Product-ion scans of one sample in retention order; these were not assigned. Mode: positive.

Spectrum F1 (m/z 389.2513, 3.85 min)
123.0794;13
125.0955;10
145.0965;12
148.0752;10
181.0592;11
181.0886;11
189.0893;13
203.0819;13
211.0492;11
221.0554;12
243.0945;10
249.1884;12
261.2153;11
277.0991;16
298.1844;13
298.9886;10
334.1388;11
370.1507;12
370.8896;11
385.1267;11
387.2361;20
389.2507;100

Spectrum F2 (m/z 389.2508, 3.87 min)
112.9739;8
123.1192;8
129.0610;13
133.0713;11
137.0910;8
177.0618;8
200.0296;8
233.0540;9
233.0753;9
243.1193;9
246.1399;9
247.0768;10
251.1262;8
271.1161;10
291.1176;9
310.1194;9
344.0492;11
354.2723;8
373.1917;8
382.0923;11
387.2303;17
389.2494;100

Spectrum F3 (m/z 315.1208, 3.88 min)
97.9467;29
99.0462;36
149.0983;28
150.1249;26
152.0783;42
200.0746;30
202.1138;25
254.2625;22
267.1486;30
268.1898;4
270.1901;29
275.9779;14
278.1828;38
279.1955;26
291.9326;22
299.1848;35
299.2088;23
313.1604;30
315.1184;100

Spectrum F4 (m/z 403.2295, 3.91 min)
146.1021;28
151.0744;23
167.0656;22
170.0610;24
181.1341;21
213.1095;21
217.1019;21
231.1247;23
236.1094;24
243.1286;21
261.0110;21
289.1021;24
289.1528;21
297.0728;23
342.1004;24
350.9786;21
383.6568;31
394.1603;21
401.1410;23
401.2082;25
401.2384;25
403.2281;100

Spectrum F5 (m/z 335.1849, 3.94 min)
107.0829;26
120.0774;21
123.0795;23
131.0805;16
146.0373;14
149.0595;23
162.0069;21
167.0683;18
181.0513;15
190.0561;21
221.1119;17
255.1292;23
278.0470;17
319.1898;12
333.1822;16
335.1843;100

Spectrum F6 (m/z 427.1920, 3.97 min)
109.0657;59
116.0707;49
145.0511;64
156.1025;48
219.1052;77
225.1103;71
227.0721;49
228.1343;54
232.0562;51
248.1003;52
260.9725;51
278.1099;54
284.6890;49
316.0704;61
316.1836;49
341.2366;51
348.1081;61
391.4838;49
410.2218;49
425.2130;100
425.3275;68
425.6721;49

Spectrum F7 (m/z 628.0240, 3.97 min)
177.0592;71
199.1109;100
207.0723;68
231.1633;67
242.1559;65
243.1380;59
271.1639;59
279.1989;63
303.0744;58
357.0935;61
397.2344;66
411.9356;59
415.2443;58
430.0782;75
441.2742;68
480.5266;63
484.1215;62
537.1548;67
589.3221;59
590.5345;81
602.7195;59
618.6870;61

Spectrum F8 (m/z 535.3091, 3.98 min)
89.0602;52
124.0766;50
133.0851;100
177.1213;63
221.1324;44
235.0928;54
235.1386;49
243.1659;50
247.1301;46
305.2007;47
344.1194;50
374.1411;52
394.1367;46
436.6572;50
475.2901;50
503.8311;50
516.2053;49
520.0080;45
524.7811;53
533.2612;70
533.3011;90
535.3160;62

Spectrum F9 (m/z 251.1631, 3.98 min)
132.1003;15
133.0965;10
150.0762;18
175.1299;13
191.1021;10
205.1677;21
209.0345;14
217.1108;19
224.0671;17
229.1026;15
233.0693;13
233.1573;14
234.9495;15
235.1325;12
251.1636;100

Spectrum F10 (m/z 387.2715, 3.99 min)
81.0700;21
97.0610;23
139.1151;28
143.0745;23
153.1274;21
165.0614;29
175.1091;21
187.8988;22
191.0416;21
203.1075;27
207.1037;21
213.1464;25
215.0817;24
257.8780;28
277.1654;24
282.2446;21
284.0384;23
284.2563;22
353.1992;29
376.0092;26
385.2362;28
387.2729;100

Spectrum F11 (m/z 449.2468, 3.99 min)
107.0911;36
139.0776;26
156.0652;26
161.0539;27
169.1467;27
175.0826;26
184.0960;27
196.0358;26
225.1073;24
229.0665;26
242.1962;31
263.1813;23
309.2025;30
314.2062;24
375.1150;23
375.2306;29
380.2325;26
389.2518;26
417.1757;26
430.2322;30
447.1133;28
447.2520;100

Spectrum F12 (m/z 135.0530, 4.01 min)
97.0082;14
98.0591;5
103.9511;10
108.9973;17
112.0289;14
116.8950;18
120.9748;10
121.9568;16
125.0023;11
135.0537;100

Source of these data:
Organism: Homo sapiens
MS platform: maXis
Method: C18 reverse phase, ESI positive, maXis
Clinical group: healthy
Material: hand skin swab
Extract: ethanol-water (1:1)
Study: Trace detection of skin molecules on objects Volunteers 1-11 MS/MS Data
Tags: proteomics
Accession: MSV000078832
